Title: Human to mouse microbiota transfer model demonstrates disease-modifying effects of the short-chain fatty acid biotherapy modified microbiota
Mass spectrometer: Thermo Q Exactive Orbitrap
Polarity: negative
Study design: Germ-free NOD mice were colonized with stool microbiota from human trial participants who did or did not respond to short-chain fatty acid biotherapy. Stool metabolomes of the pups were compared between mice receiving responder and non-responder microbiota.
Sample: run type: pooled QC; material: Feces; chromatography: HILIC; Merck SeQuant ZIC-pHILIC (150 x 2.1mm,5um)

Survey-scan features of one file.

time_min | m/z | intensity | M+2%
4.46 | 336.6541 | 1.4e5 | -
4.46 | 316.1662 | 1.2e5 | -
4.46 | 189.1131 | 1.0e5 | -
4.46 | 127.0762 | 9.4e4 | -
4.46 | 90.9529 | 9.2e4 | -
4.46 | 833.5109 | 7.5e4 | -
4.46 | 313.0998 | 6.4e4 | -
4.47 | 410.2402 | 1.6e5 | -
4.47 | 185.0818 | 1.6e5 | -
4.47 | 535.2885 | 1.3e5 | -
4.47 | 199.0974 | 1.2e5 | -
4.47 | 674.3138 | 1.2e5 | -
4.47 | 210.0404 | 1.1e5 | -
4.47 | 110.0245 | 1.0e5 | -
4.47 | 173.1179 | 9.2e4 | -
4.47 | 224.0561 | 9.1e4 | -
4.47 | 396.2155 | 8.2e4 | -
4.47 | 373.1398 | 7.9e4 | -
4.47 | 832.5057 | 7.7e4 | -
4.47 | 215.0924 | 6.5e4 | -
4.47 | 222.0769 | 6.1e4 | -
4.49 | 157.0867 | 2.8e5 | -
4.49 | 226.1081 | 2.7e5 | -
4.49 | 171.0660 | 2.6e5 | -
4.49 | 413.2399 | 2.0e5 | -
4.49 | 210.0770 | 1.8e5 | -
4.49 | 129.0555 | 1.7e5 | -
4.49 | 286.1768 | 1.5e5 | -
4.49 | 236.0934 | 1.5e5 | -
4.49 | 560.2918 | 1.4e5 | -
4.49 | 214.1446 | 1.3e5 | -
4.49 | 156.0664 | 1.3e5 | -
4.49 | 159.1024 | 1.3e5 | -
4.49 | 669.3341 | 1.2e5 | -
4.49 | 187.0610 | 1.1e5 | -
4.49 | 117.0919 | 1.1e5 | -
4.49 | 241.1442 | 1.1e5 | -
4.49 | 201.0766 | 9.9e4 | -
4.49 | 227.1288 | 8.9e4 | -
4.49 | 199.0611 | 7.6e4 | -
4.49 | 225.1505 | 7.5e4 | -
4.49 | 873.6001 | 6.9e4 | -
4.50 | 317.1138 | 3.7e5 | -
4.50 | 366.2138 | 3.6e5 | -
4.50 | 525.2348 | 3.4e5 | -
4.50 | 236.6140 | 3.1e5 | -
4.50 | 625.3190 | 3.0e5 | -
4.50 | 688.3304 | 2.9e5 | -
4.50 | 641.3134 | 2.7e5 | -
4.50 | 423.2244 | 2.7e5 | -
4.50 | 227.1399 | 2.6e5 | -
4.50 | 490.2068 | 2.6e5 | -
4.50 | 419.1450 | 2.2e5 | -
4.50 | 180.0662 | 2.0e5 | -
4.50 | 370.2339 | 2.0e5 | -
4.50 | 335.1583 | 1.9e5 | -
4.50 | 101.0606 | 1.8e5 | -
4.50 | 215.1397 | 1.7e5 | -
4.50 | 574.2387 | 1.6e5 | -
4.50 | 159.0662 | 1.5e5 | -
4.50 | 157.0504 | 1.5e5 | -
4.50 | 432.1811 | 1.5e5 | -
4.50 | 726.3653 | 1.4e5 | -
4.50 | 256.0823 | 1.4e5 | -
4.50 | 308.1382 | 1.4e5 | -
4.50 | 320.1540 | 1.4e5 | -
4.50 | 255.1351 | 1.3e5 | -
4.50 | 330.2032 | 1.3e5 | -
4.50 | 213.0767 | 1.3e5 | -
4.50 | 243.1598 | 1.3e5 | -
4.50 | 289.1405 | 1.1e5 | -
4.50 | 343.1985 | 1.0e5 | -
4.50 | 488.2728 | 8.8e4 | -
4.50 | 330.1683 | 8.7e4 | -
4.50 | 460.2171 | 7.9e4 | -
4.50 | 791.5960 | 7.4e4 | -
4.50 | 575.2911 | 7.2e4 | -
4.50 | 241.1190 | 6.9e4 | -
4.50 | 150.0558 | 5.5e4 | -
4.50 | 155.0712 | 5.1e4 | -
4.52 | 381.1770 | 3.8e5 | -
4.52 | 438.2349 | 3.7e5 | -
4.52 | 470.2243 | 2.1e5 | -
4.52 | 550.2485 | 1.8e5 | -
4.52 | 306.0764 | 1.1e5 | -
4.52 | 143.0711 | 1.1e5 | -
4.52 | 229.1443 | 1.0e5 | -
4.52 | 761.3554 | 9.1e4 | -
4.52 | 728.5214 | 8.9e4 | -
4.52 | 218.6143 | 8.6e4 | -
4.52 | 139.9753 | 8.5e4 | -
4.52 | 117.0555 | 7.0e4 | -
4.52 | 139.0069 | 6.6e4 | -
4.53 | 186.1136 | 1.8e5 | -
4.53 | 763.3620 | 1.5e5 | -
4.53 | 140.0715 | 1.1e5 | -
4.53 | 94.2917 | 9.3e4 | -
4.53 | 440.2508 | 7.3e4 | -
4.53 | 322.1172 | 6.2e4 | -
4.55 | 261.1369 | 1.3e5 | -
4.55 | 170.0821 | 1.2e5 | -
4.55 | 752.5529 | 8.5e4 | -
4.55 | 783.4992 | 6.1e4 | -
4.55 | 94.9837 | 5.8e4 | -
4.55 | 126.0558 | 5.0e4 | -
4.56 | 98.9666 | 3.0e5 | -
4.56 | 286.1406 | 2.1e5 | -
4.56 | 1039.7902 | 5.9e4 | -
4.56 | 635.4888 | 5.7e4 | -
4.56 | 845.6403 | 5.1e4 | -
4.56 | 684.5953 | 4.7e4 | -
4.56 | 479.2974 | 4.6e4 | -
4.58 | 184.0613 | 1.1e5 | -
4.58 | 227.1663 | 5.7e4 | -
4.58 | 130.9310 | 5.2e4 | -
4.59 | 741.5268 | 2.4e5 | -
4.59 | 127.8971 | 2.3e5 | -
4.59 | 764.5741 | 1.3e5 | -
4.59 | 87.0449 | 1.0e5 | -
4.59 | 599.3178 | 9.4e4 | -
4.59 | 709.6085 | 9.3e4 | -
4.59 | 173.0453 | 6.7e4 | -
4.59 | 985.7438 | 6.4e4 | -
4.59 | 779.5784 | 5.9e4 | -
4.59 | 716.5887 | 5.0e4 | -
4.61 | 145.0507 | 6.9e4 | -
4.61 | 170.1014 | 5.7e4 | -
4.61 | 380.2549 | 5.4e4 | -
4.61 | 476.2780 | 5.0e4 | -
4.61 | 1013.7725 | 4.9e4 | -
4.61 | 824.5891 | 4.8e4 | -
4.61 | 90.0610 | 4.7e4 | -
4.62 | 726.5079 | 5.5e4 | -
4.62 | 564.5346 | 4.6e4 | -
4.62 | 222.0767 | 4.5e4 | -
4.62 | 221.8003 | 4.4e4 | -
4.64 | 90.9711 | 3.6e5 | -
4.64 | 197.0456 | 4.5e4 | -
4.64 | 250.1443 | 4.4e4 | -
4.66 | 111.0198 | 5.8e4 | -
4.66 | 170.9966 | 5.3e4 | -
4.66 | 174.9857 | 5.3e4 | -
4.66 | 113.9887 | 5.0e4 | -
4.66 | 185.1180 | 4.4e4 | -
4.67 | 761.5158 | 1.6e5 | -
4.69 | 132.8676 | 3.4e5 | -
4.70 | 221.0817 | 8.1e4 | -
4.70 | 788.6188 | 4.4e4 | -
4.72 | 758.5661 | 6.0e4 | -
4.72 | 833.5129 | 5.1e4 | -
4.72 | 243.0871 | 4.6e4 | -
4.72 | 268.0826 | 4.5e4 | -
4.73 | 101.0242 | 1.2e5 | -
4.73 | 724.5016 | 5.6e4 | -
4.73 | 616.4692 | 5.0e4 | -
4.73 | 166.0397 | 4.4e4 | -
4.75 | 802.5610 | 4.5e4 | -
4.75 | 94.4029 | 4.5e4 | -
4.75 | 902.5344 | 4.3e4 | -
4.76 | 190.0542 | 2.5e5 | -
4.76 | 309.1717 | 4.7e4 | -
4.79 | 779.5780 | 5.1e4 | -
4.79 | 94.0671 | 4.7e4 | -
4.81 | 932.5815 | 6.3e4 | -
4.86 | 220.1786 | 4.5e4 | -
4.86 | 828.5332 | 4.4e4 | -
4.87 | 90.0610 | 4.7e4 | -
4.89 | 87.6184 | 7.6e4 | -
4.90 | 391.2849 | 4.7e4 | -
4.92 | 90.9711 | 3.0e5 | -
4.92 | 212.8346 | 1.0e5 | -
4.92 | 725.5092 | 7.4e4 | -
4.92 | 806.4900 | 4.4e4 | -
4.93 | 144.0453 | 9.2e4 | -
4.93 | 780.5387 | 5.4e4 | -
4.95 | 724.4942 | 4.5e4 | -
4.96 | 700.4933 | 1.3e5 | -
4.96 | 271.1664 | 6.7e4 | -
4.96 | 727.5258 | 4.6e4 | -
5.03 | 96.9772 | 8.3e4 | -
5.06 | 800.5017 | 9.7e4 | -
5.06 | 141.0919 | 5.8e4 | -
5.06 | 926.5331 | 5.8e4 | -
5.07 | 314.1227 | 9.0e4 | -
5.07 | 672.4681 | 5.9e4 | -
5.09 | 464.3006 | 1.5e5 | -
5.09 | 726.5075 | 4.5e4 | -
5.10 | 109.0405 | 1.7e5 | -
5.10 | 107.0361 | 1.5e5 | -
5.10 | 645.4490 | 5.8e4 | -
5.10 | 123.0562 | 4.9e4 | -
5.12 | 331.1871 | 1.4e5 | -
5.12 | 87.6180 | 6.0e4 | -
5.13 | 394.2091 | 4.1e5 | -
5.13 | 316.6561 | 2.5e5 | -
5.13 | 489.3027 | 1.4e5 | -
5.13 | 257.1505 | 9.1e4 | -
5.13 | 207.0119 | 7.2e4 | -
5.13 | 410.2401 | 6.9e4 | -
5.13 | 430.1855 | 6.3e4 | -
5.13 | 361.1978 | 5.3e4 | -
5.13 | 199.0973 | 4.8e4 | -
5.13 | 724.5031 | 4.6e4 | -
5.13 | 169.0869 | 4.3e4 | -
5.15 | 514.3239 | 3.3e5 | -
5.15 | 459.2454 | 3.1e5 | -
5.15 | 254.1030 | 1.9e5 | -
5.15 | 317.1137 | 1.7e5 | -
5.15 | 240.0874 | 1.5e5 | -
5.15 | 513.3287 | 1.4e5 | -
5.15 | 488.3077 | 1.1e5 | -
5.15 | 625.3188 | 9.3e4 | -
5.15 | 413.2405 | 9.2e4 | -
5.15 | 286.1769 | 9.2e4 | -
5.15 | 189.1129 | 8.1e4 | -
5.15 | 574.2404 | 7.9e4 | -
5.15 | 560.2921 | 7.7e4 | -
5.15 | 320.1536 | 7.2e4 | -
5.15 | 495.2217 | 6.6e4 | -
5.15 | 432.1812 | 6.5e4 | -
5.15 | 210.0406 | 6.2e4 | -
5.15 | 316.1667 | 6.0e4 | -
5.15 | 214.1446 | 5.8e4 | -
5.15 | 227.0924 | 5.3e4 | -
5.17 | 202.1081 | 3.4e5 | -
5.17 | 391.1513 | 2.2e5 | -
5.17 | 490.2065 | 2.1e5 | -
5.17 | 451.3280 | 1.8e5 | -
5.17 | 423.2236 | 1.7e5 | -
5.17 | 335.1573 | 1.6e5 | -
5.17 | 438.2344 | 1.4e5 | -
5.17 | 525.2342 | 1.4e5 | -
5.17 | 308.1386 | 1.2e5 | -
5.17 | 105.9357 | 1.2e5 | -
5.17 | 317.1726 | 1.1e5 | -
5.17 | 641.3135 | 1.1e5 | -
5.17 | 688.3305 | 9.9e4 | -
5.17 | 564.3142 | 9.5e4 | -
5.17 | 236.0928 | 9.2e4 | -
5.17 | 381.1774 | 8.9e4 | -
5.17 | 120.0452 | 8.6e4 | -
5.17 | 301.1769 | 8.6e4 | -
5.17 | 185.0819 | 8.1e4 | -
5.17 | 330.2031 | 7.5e4 | -
5.17 | 227.1035 | 6.7e4 | -
5.17 | 213.1132 | 6.0e4 | -
5.17 | 671.3251 | 5.8e4 | -
5.17 | 330.1677 | 5.5e4 | -
5.17 | 492.2047 | 5.4e4 | -
5.17 | 150.0558 | 5.1e4 | -
5.17 | 221.8003 | 5.0e4 | -
5.17 | 364.1510 | 5.0e4 | -
5.17 | 463.2194 | 5.0e4 | -
5.17 | 216.8302 | 4.7e4 | -
5.18 | 366.2140 | 2.3e5 | -
5.18 | 474.2351 | 2.2e5 | -
5.18 | 417.1986 | 1.8e5 | -
5.18 | 236.6140 | 1.4e5 | -
5.18 | 550.2483 | 1.3e5 | -
5.18 | 256.0824 | 8.9e4 | -
5.18 | 206.0462 | 8.7e4 | -
5.18 | 255.1348 | 8.3e4 | -
5.18 | 460.2171 | 7.4e4 | -
5.18 | 223.7980 | 6.1e4 | -
5.18 | 310.1316 | 6.0e4 | -
5.18 | 226.1082 | 5.4e4 | -
5.18 | 259.1299 | 4.4e4 | -
5.20 | 227.1397 | 1.4e5 | -
5.20 | 168.0499 | 7.8e4 | -
5.20 | 165.0191 | 7.7e4 | -
5.20 | 434.2137 | 6.0e4 | -
5.20 | 599.3048 | 5.5e4 | -
5.20 | 371.1698 | 4.4e4 | -
5.21 | 180.0663 | 1.5e5 | -
5.21 | 393.1994 | 1.1e5 | -
5.21 | 470.2244 | 9.7e4 | -
5.21 | 210.0769 | 9.4e4 | -
5.21 | 695.5098 | 7.0e4 | -
5.23 | 156.9429 | 2.7e5 | -
5.23 | 164.0350 | 1.7e5 | -
5.23 | 142.0507 | 9.6e4 | -
5.23 | 289.1404 | 8.3e4 | -
5.23 | 180.9578 | 7.3e4 | -
5.23 | 91.2886 | 5.5e4 | -
5.24 | 215.1396 | 1.0e5 | -
5.26 | 116.9283 | 9.3e4 | -
5.26 | 322.1168 | 7.8e4 | -
5.26 | 359.1243 | 7.0e4 | -
5.26 | 134.9610 | 5.9e4 | -
5.26 | 349.1360 | 5.1e4 | -
5.26 | 188.0926 | 4.6e4 | -
5.27 | 134.8651 | 3.0e5 | -
5.27 | 140.9655 | 1.2e5 | -
5.27 | 613.3882 | 7.8e4 | -
5.29 | 286.1405 | 3.5e5 | -
5.29 | 166.9835 | 6.0e4 | -
5.29 | 107.9339 | 5.5e4 | -
5.29 | 87.6183 | 4.6e4 | -
5.31 | 214.8324 | 9.4e4 | -
5.31 | 142.9170 | 5.9e4 | -
5.32 | 117.0919 | 9.0e4 | -
5.32 | 167.0576 | 8.7e4 | -
5.34 | 98.9666 | 1.9e5 | -
5.34 | 152.0714 | 1.8e5 | -
5.34 | 136.8626 | 1.2e5 | -
5.37 | 228.0875 | 4.9e4 | -
5.40 | 201.1241 | 1.5e5 | -
5.43 | 190.0542 | 3.0e5 | -
5.46 | 222.9145 | 1.4e5 | -
5.49 | 116.9593 | 2.2e5 | -
5.53 | 764.5721 | 6.3e4 | -
5.59 | 262.9069 | 7.1e4 | -
5.62 | 328.8781 | 8.0e4 | -
5.71 | 158.0820 | 6.3e4 | -
5.73 | 170.9966 | 5.6e4 | -
5.76 | 764.5750 | 4.6e4 | -
5.78 | 172.9576 | 8.3e4 | -
5.78 | 469.3387 | 4.5e4 | -
5.79 | 90.9711 | 2.2e5 | -
5.81 | 170.9586 | 4.3e4 | -
5.82 | 246.9296 | 6.4e4 | -
5.86 | 90.9711 | 1.9e5 | -
5.86 | 308.1247 | 6.6e4 | -
5.86 | 88.0402 | 5.1e4 | -
5.87 | 104.9868 | 1.3e5 | -
5.90 | 295.1410 | 7.0e4 | -
5.90 | 808.5740 | 4.8e4 | -
6.01 | 174.9857 | 8.5e4 | -
6.03 | 312.9144 | 1.5e5 | -
6.03 | 140.9191 | 5.9e4 | -
6.05 | 506.8315 | 4.5e4 | -
6.06 | 400.8671 | 1.8e5 | -
6.06 | 250.0364 | 6.4e4 | -
6.06 | 350.8694 | 6.4e4 | -
6.06 | 268.9242 | 6.1e4 | -
6.08 | 162.9598 | 3.0e5 | -
6.08 | 294.9031 | 2.6e5 | -
6.08 | 334.8956 | 2.5e5 | -
6.08 | 440.8597 | 5.8e4 | -
6.08 | 101.9806 | 4.8e4 | -
6.09 | 310.8772 | 8.0e4 | -
6.11 | 204.9129 | 1.6e5 | -
6.11 | 394.8505 | 5.0e4 | -
6.13 | 272.9214 | 8.3e4 | -
6.13 | 416.8414 | 6.2e4 | -
6.13 | 200.9417 | 5.6e4 | -
6.16 | 244.9053 | 9.6e4 | -
6.19 | 146.9657 | 1.1e5 | -
6.24 | 140.9779 | 3.3e5 | -
6.24 | 87.6182 | 4.5e4 | -
6.35 | 87.6183 | 5.9e4 | -
6.36 | 138.9413 | 4.8e4 | -
6.43 | 838.5565 | 1.3e5 | -
6.46 | 107.0361 | 4.8e4 | -
6.52 | 115.0008 | 1.0e5 | -
6.52 | 599.3189 | 6.3e4 | -
6.52 | 90.0608 | 4.4e4 | -
6.55 | 182.9311 | 5.2e4 | -
6.57 | 91.0219 | 1.5e5 | -
6.58 | 107.0360 | 9.2e4 | -
6.60 | 101.9888 | 4.8e4 | -
6.60 | 375.0303 | 4.7e4 | -
6.62 | 90.0612 | 5.4e4 | -
6.65 | 740.5149 | 1.8e5 | -
6.66 | 354.0517 | 1.9e5 | -
6.69 | 835.5270 | 2.4e5 | -
6.69 | 813.5450 | 1.0e5 | -
6.71 | 836.5380 | 2.8e5 | -
6.71 | 834.5193 | 2.5e5 | -
6.71 | 809.5132 | 1.1e5 | -
6.71 | 87.3943 | 4.5e4 | -
6.72 | 787.5314 | 4.0e5 | -
6.72 | 791.5388 | 5.8e4 | -
6.72 | 87.7299 | 4.7e4 | -
6.76 | 790.5483 | 3.3e5 | -
6.76 | 764.5162 | 1.6e5 | -
6.76 | 87.6185 | 1.1e5 | -
6.76 | 132.0566 | 1.0e5 | -
6.76 | 107.0361 | 9.5e4 | -
6.76 | 145.0512 | 8.1e4 | -
6.76 | 133.0513 | 5.4e4 | -
6.77 | 808.5091 | 2.1e5 | -
6.77 | 894.5059 | 5.2e4 | -
6.77 | 393.2622 | 5.0e4 | -
6.79 | 812.5389 | 2.7e5 | -
6.79 | 862.5487 | 8.7e4 | -
6.79 | 248.9730 | 4.4e4 | -
6.80 | 782.4947 | 1.1e5 | -
6.80 | 839.5611 | 7.7e4 | -
6.80 | 814.5506 | 5.9e4 | -
6.82 | 864.5672 | 2.2e5 | -
6.82 | 859.5306 | 4.4e4 | -
6.83 | 784.5123 | 2.2e5 | -
6.85 | 861.5465 | 1.6e5 | -
6.85 | 180.9261 | 5.0e4 | -
6.85 | 807.5596 | 4.6e4 | -
6.88 | 761.5158 | 1.9e5 | -
6.88 | 833.5123 | 6.5e4 | -
6.90 | 87.7299 | 5.2e4 | -
6.93 | 172.0402 | 5.2e4 | -
